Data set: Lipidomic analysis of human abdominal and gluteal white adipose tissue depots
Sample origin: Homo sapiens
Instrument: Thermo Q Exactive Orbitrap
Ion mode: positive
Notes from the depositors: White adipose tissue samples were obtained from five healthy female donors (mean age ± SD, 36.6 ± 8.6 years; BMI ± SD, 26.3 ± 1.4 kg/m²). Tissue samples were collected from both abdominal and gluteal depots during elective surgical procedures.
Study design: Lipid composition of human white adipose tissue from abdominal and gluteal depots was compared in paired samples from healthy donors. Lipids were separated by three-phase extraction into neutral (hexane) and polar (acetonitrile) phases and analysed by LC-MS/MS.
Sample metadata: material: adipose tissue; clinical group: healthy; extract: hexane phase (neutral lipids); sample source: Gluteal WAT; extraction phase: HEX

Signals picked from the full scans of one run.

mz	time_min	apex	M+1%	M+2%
726.624	4.72	6.3e4	-	-
794.723	4.72	6.3e4	-	-
857.600	4.72	6.1e4	-	-
638.309	4.72	5.3e4	-	-
704.010	4.77	7.6e5	-	-
408.309	4.77	1.8e5	-	-
491.876	4.77	1.6e5	-	-
563.404	4.77	1.4e5	-	-
836.734	4.77	6.3e4	-	-
577.519	4.77	6.3e4	-	-
360.311	4.77	5.3e4	-	-
554.463	4.77	5.1e4	-	-
726.023	4.81	6.2e5	-	-
792.564	4.81	1.1e5	-	-
549.063	4.81	8.9e4	-	-
265.180	4.81	7.9e4	-	-
745.588	4.81	7.2e4	-	-
430.854	4.81	5.6e4	-	-
754.654	4.81	5.2e4	-	-
385.154	4.81	4.8e4	-	-
519.043	4.85	2.4e5	-	-
748.538	4.85	2.1e5	-	-
326.306	4.85	1.9e5	-	-
832.636	4.85	1.3e5	50	-
577.745	4.85	1.2e5	76	-
876.662	4.85	1.2e5	-	-
356.279	4.85	1.1e5	-	-
592.420	4.85	8.3e4	-	-
337.216	4.85	7.4e4	-	-
447.846	4.85	6.2e4	-	-
362.298	4.90	4.3e5	52	-
519.374	4.90	3.8e5	-	-
469.362	4.90	2.3e5	-	-
363.252	4.90	1.8e5	-	-
920.689	4.90	9.2e4	-	-
304.896	4.90	9.1e4	-	-
602.428	4.90	7.0e4	-	-
789.613	4.90	5.8e4	-	-
723.589	4.94	2.1e5	-	-
813.574	4.94	1.3e5	93	-
727.026	4.94	1.1e5	-	-
340.358	4.94	7.6e4	-	-
866.779	4.94	6.3e4	-	-
638.472	4.99	5.3e5	-	-
548.394	4.99	1.9e5	81	-
340.284	4.99	1.6e5	-	-
563.070	4.99	1.6e5	-	-
398.215	4.99	5.9e4	-	-
770.049	5.03	2.7e5	52	-
534.053	5.03	1.8e5	59	-
458.421	5.03	1.7e5	-	-
431.384	5.03	1.0e5	-	-
660.486	5.08	5.1e5	-	-
792.062	5.08	2.1e5	-	-
744.584	5.08	1.4e5	-	-
367.282	5.08	1.3e5	-	-
368.220	5.08	1.1e5	-	-
519.712	5.08	9.6e4	-	-
422.385	5.08	8.2e4	-	-
377.269	5.08	6.3e4	-	-
440.447	5.08	6.2e4	-	-
747.535	5.12	5.0e5	83	-
395.389	5.12	1.3e5	-	-
749.039	5.12	8.5e4	-	-
504.390	5.12	7.4e4	-	-
725.521	5.17	8.1e5	43	-
616.459	5.17	5.8e5	-	-
340.394	5.17	4.8e5	29	-
317.305	5.17	1.7e5	-	-
568.478	5.17	1.2e5	-	-
429.122	5.17	7.0e4	-	-
375.844	5.17	6.6e4	-	-
703.508	5.21	1.1e6	36	-
550.420	5.21	4.8e5	-	-
371.101	5.21	3.9e5	-	-
656.226	5.21	2.5e5	60	-
444.442	5.21	2.3e5	-	-
355.070	5.21	1.8e5	-	-
385.210	5.21	1.5e5	-	-
700.557	5.21	1.5e5	-	-
705.013	5.21	1.4e5	-	-
656.531	5.21	1.1e5	-	-
378.358	5.21	9.8e4	-	-
1168.852	5.21	9.6e4	70	-
412.415	5.21	9.6e4	-	-
652.552	5.21	6.9e4	-	-
295.884	5.21	6.7e4	-	-
571.931	5.26	1.4e6	-	-
681.495	5.26	1.3e6	77	-
490.375	5.26	7.9e4	-	-
636.556	5.30	6.0e4	-	-
322.272	5.30	5.8e4	-	-
505.892	5.35	7.8e5	-	-
310.311	5.35	3.4e5	-	-
638.973	5.35	2.1e5	-	-
616.961	5.35	1.9e5	-	-
660.987	5.35	1.7e5	-	-
778.917	5.35	1.4e5	-	-
550.921	5.35	1.3e5	-	-
612.504	5.35	1.1e5	-	-
441.888	5.35	9.3e4	-	-
277.217	5.35	7.5e4	-	-
372.166	5.35	6.9e4	-	-
463.319	5.39	4.9e5	-	-
423.329	5.39	3.0e5	-	-
966.630	5.39	2.6e5	-	-
328.321	5.39	1.7e5	-	-
1037.776	5.39	1.6e5	-	-
1081.802	5.39	1.1e5	-	-
363.871	5.39	6.7e4	-	-
336.129	5.39	6.6e4	-	-
432.241	5.39	6.5e4	-	-
504.321	5.39	5.9e4	-	-
978.667	5.44	9.7e5	64	-
524.453	5.44	1.4e5	-	-
518.406	5.44	9.3e4	-	-
862.674	5.44	8.4e4	-	-
825.773	5.44	6.5e4	-	-
469.393	5.44	6.1e4	-	-
594.948	5.48	1.8e5	-	-
798.591	5.48	1.3e5	-	-
307.857	5.48	1.1e5	-	-
491.112	5.48	9.3e4	-	-
373.900	5.48	8.9e4	-	-
436.311	5.48	8.0e4	-	-
371.327	5.48	7.8e4	-	-
462.367	5.48	7.8e4	-	-
483.377	5.53	1.0e6	49	-
803.544	5.53	8.0e5	50	-
422.327	5.53	7.4e5	-	-
454.293	5.53	6.0e5	27	-
948.720	5.53	3.5e5	57	-
450.358	5.53	2.7e5	34	-
1124.825	5.53	1.6e5	79	-
261.149	5.53	1.5e5	-	-
473.324	5.53	1.4e5	-	-
481.256	5.53	1.3e5	-	-
301.293	5.53	1.0e5	-	-
480.369	5.53	1.0e5	-	-
688.498	5.53	9.8e4	-	-
796.739	5.53	7.8e4	-	-
370.128	5.53	7.7e4	-	-
674.412	5.53	7.7e4	-	-
753.643	5.53	7.7e4	-	-
274.274	5.53	6.8e4	-	-
904.694	5.57	4.3e5	52	20
259.154	5.57	3.9e5	-	-
458.421	5.57	2.1e5	-	-
352.246	5.57	2.1e5	-	-
1080.799	5.57	2.1e5	-	-
845.612	5.57	1.7e5	-	-
572.934	5.57	1.6e5	-	-
480.427	5.57	1.6e5	-	-
840.656	5.57	1.3e5	-	-
659.288	5.57	1.3e5	-	-
504.389	5.57	8.2e4	-	-
507.367	5.57	8.2e4	-	-
479.335	5.57	6.7e4	-	-
461.364	5.62	5.3e5	50	-
554.479	5.62	3.2e5	41	-
356.910	5.62	1.6e5	-	-
507.138	5.62	7.4e4	-	-
1036.772	5.66	2.4e5	-	-
300.217	5.66	9.8e4	-	-
774.622	5.66	8.0e4	-	-
255.232	5.66	7.9e4	-	-
365.278	5.66	7.3e4	-	-
499.080	5.66	7.0e4	-	-
482.856	5.66	6.7e4	-	-
280.891	5.66	6.4e4	-	-
783.575	5.71	8.6e5	53	-
860.667	5.71	5.2e5	49	-
301.238	5.71	4.7e5	-	-
430.390	5.71	3.7e5	-	-
992.746	5.71	3.3e5	49	-
436.400	5.71	1.9e5	-	-
474.379	5.71	1.5e5	-	-
363.228	5.71	1.0e5	-	-
405.301	5.71	9.3e4	-	-
432.332	5.71	7.7e4	-	-
391.829	5.71	7.2e4	-	-
950.725	5.71	6.3e4	-	-
816.641	5.75	5.3e5	46	-
451.319	5.75	1.9e5	-	-
363.253	5.75	7.8e4	-	-
255.159	5.75	7.5e4	-	-
304.155	5.75	6.7e4	-	-
739.628	5.75	6.5e4	-	-
311.295	5.75	6.3e4	-	-
332.280	5.75	5.9e4	-	-
852.692	5.80	8.1e4	-	-
263.237	5.80	5.5e4	-	-
824.662	5.84	2.8e5	47	-
829.617	5.84	2.6e5	55	-
484.380	5.84	2.2e5	-	-
392.374	5.84	2.1e5	-	-
298.311	5.84	1.7e5	-	-
375.347	5.84	1.1e5	-	-
427.283	5.84	8.4e4	-	-
655.571	5.84	6.5e4	-	-
772.615	5.88	5.6e5	44	-
288.922	5.88	5.2e5	-	-
288.254	5.88	8.0e4	-	-
900.802	5.88	6.5e4	-	-
372.166	5.88	6.1e4	-	-
469.362	5.88	6.1e4	-	-
792.672	5.88	6.0e4	-	-
408.286	5.88	5.7e4	-	-
560.873	5.88	5.4e4	-	-
372.328	5.93	9.6e5	-	-
478.179	5.93	6.4e5	37	19
386.400	5.93	1.2e5	-	-
372.066	5.93	7.2e4	-	-
728.589	5.97	4.8e5	48	-
684.562	5.97	3.9e5	45	-
641.540	5.97	1.6e5	-	-
331.321	5.97	1.3e5	-	-
754.654	5.97	6.6e4	-	-
294.207	5.97	5.9e4	-	-
459.303	6.02	1.1e6	28	-
338.342	6.02	7.6e5	23	-
490.345	6.02	1.6e5	-	-
514.377	6.02	9.6e4	-	-
554.418	6.02	9.2e4	-	-
492.365	6.02	7.1e4	-	-
504.361	6.06	1.4e6	31	6
538.145	6.06	2.5e5	49	27
497.259	6.06	2.0e5	-	-
519.360	6.06	1.6e5	39	-
257.136	6.06	6.0e4	-	-
481.285	6.11	5.3e5	36	-
730.245	6.11	3.2e5	-	-
424.898	6.11	1.5e5	-	-
364.358	6.11	1.3e5	-	-
916.797	6.11	5.7e4	-	-
457.272	6.15	5.2e5	32	-
510.392	6.15	6.5e4	-	-
451.362	6.15	5.5e4	-	-
301.901	6.15	4.9e4	-	-
640.536	6.19	3.7e5	-	-
454.463	6.19	8.6e4	-	-
437.436	6.19	8.5e4	-	-
628.500	6.19	6.6e4	-	-
263.237	6.19	6.4e4	-	-
285.243	6.19	6.1e4	-	-
354.301	6.24	1.6e5	-	-
359.205	6.24	7.7e4	-	-
504.322	6.24	6.5e4	-	-
919.816	6.24	5.9e4	-	-
464.374	6.28	1.3e6	31	5
596.510	6.28	3.5e5	43	-
801.553	6.28	3.4e5	-	-
376.315	6.28	3.3e5	63	-
751.621	6.28	1.5e5	-	-
317.886	6.28	1.2e5	-	-
546.437	6.28	7.7e4	-	-
565.405	6.33	4.8e5	-	-
453.344	6.33	6.4e4	-	-
432.300	6.37	4.5e5	-	-
385.246	6.37	3.3e5	-	-
324.326	6.37	1.2e5	-	-
683.367	6.37	8.4e4	-	-
293.174	6.37	7.8e4	-	-
552.393	6.37	7.0e4	-	-
363.253	6.37	5.1e4	-	-
552.484	6.42	3.3e5	37	-
294.241	6.42	1.2e5	-	-
656.510	6.42	1.0e5	-	-
407.314	6.42	8.4e4	-	-
288.254	6.42	7.6e4	-	-
580.417	6.42	6.9e4	-	-
399.348	6.42	6.9e4	-	-
615.488	6.42	6.0e4	-	-
363.172	6.42	5.9e4	-	-
423.327	6.46	3.4e5	-	-
326.342	6.46	3.2e5	-	-
563.387	6.46	2.3e5	-	-
551.393	6.46	1.2e5	-	-
322.272	6.46	7.6e4	-	-
412.854	6.46	6.5e4	-	-
268.199	6.46	5.4e4	-	-
450.337	6.51	8.8e5	40	-
472.319	6.51	5.7e5	-	-
365.278	6.51	9.6e4	-	-
716.531	6.51	8.3e4	-	-
304.896	6.55	6.3e4	-	-
652.553	6.55	6.1e4	-	-
359.372	6.55	5.7e4	-	-
508.458	6.59	3.3e5	-	-
447.384	6.64	3.8e5	-	-
503.414	6.64	1.2e5	-	-
453.862	6.64	8.1e4	-	-
404.301	6.64	7.6e4	-	-
255.160	6.64	7.5e4	-	-
989.764	6.68	7.6e4	-	-
266.173	6.73	2.4e5	-	-
257.100	6.73	9.8e4	-	-
505.353	6.73	8.8e4	-	-
327.346	6.73	7.2e4	-	-
825.774	6.73	5.5e4	-	-
274.274	6.73	5.4e4	-	-
447.404	6.73	5.4e4	-	-
360.325	6.77	1.5e5	-	-
659.288	6.77	1.3e5	-	-
400.416	6.77	9.5e4	-	-
411.120	6.77	9.1e4	-	-
561.339	6.77	8.9e4	-	-
321.240	6.77	7.5e4	-	-
295.212	6.77	6.5e4	-	-
338.342	6.82	6.5e5	23	-
471.288	6.82	3.4e5	32	-
971.753	6.82	1.5e5	-	-
966.797	6.82	1.0e5	-	-
426.395	6.82	7.1e4	-	-
488.359	6.82	6.8e4	-	-
270.316	6.82	5.7e4	-	-
504.321	6.82	5.7e4	-	-
327.253	6.86	7.8e5	22	-
502.411	6.86	3.2e5	-	-
446.316	6.86	2.8e5	-	-
460.364	6.86	1.2e5	-	-
509.461	6.86	1.1e5	-	-
767.660	6.86	7.3e4	-	-
750.626	6.86	6.8e4	-	-
726.624	6.86	6.5e4	-	-
600.521	6.86	6.4e4	-	-
644.494	6.86	6.0e4	-	-
332.280	6.86	5.6e4	-	-
509.325	6.90	1.0e6	28	8
485.361	6.90	9.6e4	-	-
558.402	6.90	7.0e4	-	-
391.830	6.90	6.8e4	-	-
285.243	6.90	5.9e4	-	-
780.671	6.90	5.5e4	-	-
464.432	6.95	3.2e5	27	-
508.368	6.95	9.5e4	-	-
612.164	6.99	7.1e5	53	34
445.332	6.99	1.9e5	-	-
796.739	6.99	8.5e4	-	-
740.640	6.99	7.7e4	-	-
881.759	6.99	6.6e4	-	-
412.853	6.99	6.6e4	-	-
401.218	6.99	6.3e4	-	-
371.102	7.04	2.5e5	-	-
530.442	7.04	1.6e5	-	-
467.314	7.04	1.3e5	-	-
964.782	7.04	1.1e5	-	-
564.361	7.04	8.3e4	-	-
712.609	7.04	6.1e4	-	-
510.391	7.04	5.9e4	-	-
710.491	7.08	4.4e5	-	-
687.415	7.08	3.2e5	-	-
355.070	7.08	2.0e5	-	-
969.738	7.08	1.3e5	53	-
972.756	7.08	9.7e4	-	-
753.644	7.08	9.2e4	-	-
445.121	7.08	8.5e4	-	-
301.901	7.08	7.7e4	-	-
337.235	7.08	6.4e4	-	-
273.185	7.08	6.3e4	-	-
532.882	7.08	5.9e4	-	-
439.872	7.08	5.7e4	-	-
568.459	7.13	3.3e5	-	-
615.488	7.13	6.5e4	-	-
427.358	7.13	5.9e4	-	-
420.405	7.17	4.2e5	22	-
403.379	7.17	1.1e5	-	-
478.390	7.21	1.1e6	32	-
536.433	7.21	1.2e5	-	-
259.916	7.21	7.7e4	-	-
315.253	7.21	6.1e4	-	-
494.830	7.21	5.9e4	-	-
402.358	7.21	5.4e4	-	-
469.357	7.26	1.2e5	-	-
314.147	7.26	1.2e5	-	-
469.302	7.26	1.1e5	-	-
527.369	7.26	6.4e4	-	-
572.435	7.26	6.0e4	-	-
341.269	7.26	5.7e4	-	-
670.563	7.26	4.8e4	-	-
510.356	7.30	3.5e5	38	-
388.255	7.30	1.4e5	-	-
289.180	7.30	1.3e5	-	-
910.715	7.30	1.2e5	-	-
414.183	7.30	1.1e5	-	-
447.374	7.30	1.0e5	-	-
863.754	7.30	7.2e4	-	-
825.774	7.30	6.6e4	-	-
906.847	7.30	6.0e4	-	-
636.557	7.30	5.7e4	-	-
280.838	7.30	5.0e4	-	-
915.669	7.35	1.1e6	65	21
537.314	7.35	7.5e5	33	-
582.372	7.35	5.7e5	-	-
366.373	7.35	4.3e5	-	-
554.340	7.35	3.2e5	-	-
559.295	7.35	2.7e5	-	-
859.607	7.35	2.2e5	-	-
358.854	7.35	1.1e5	-	-
610.541	7.35	1.1e5	-	-
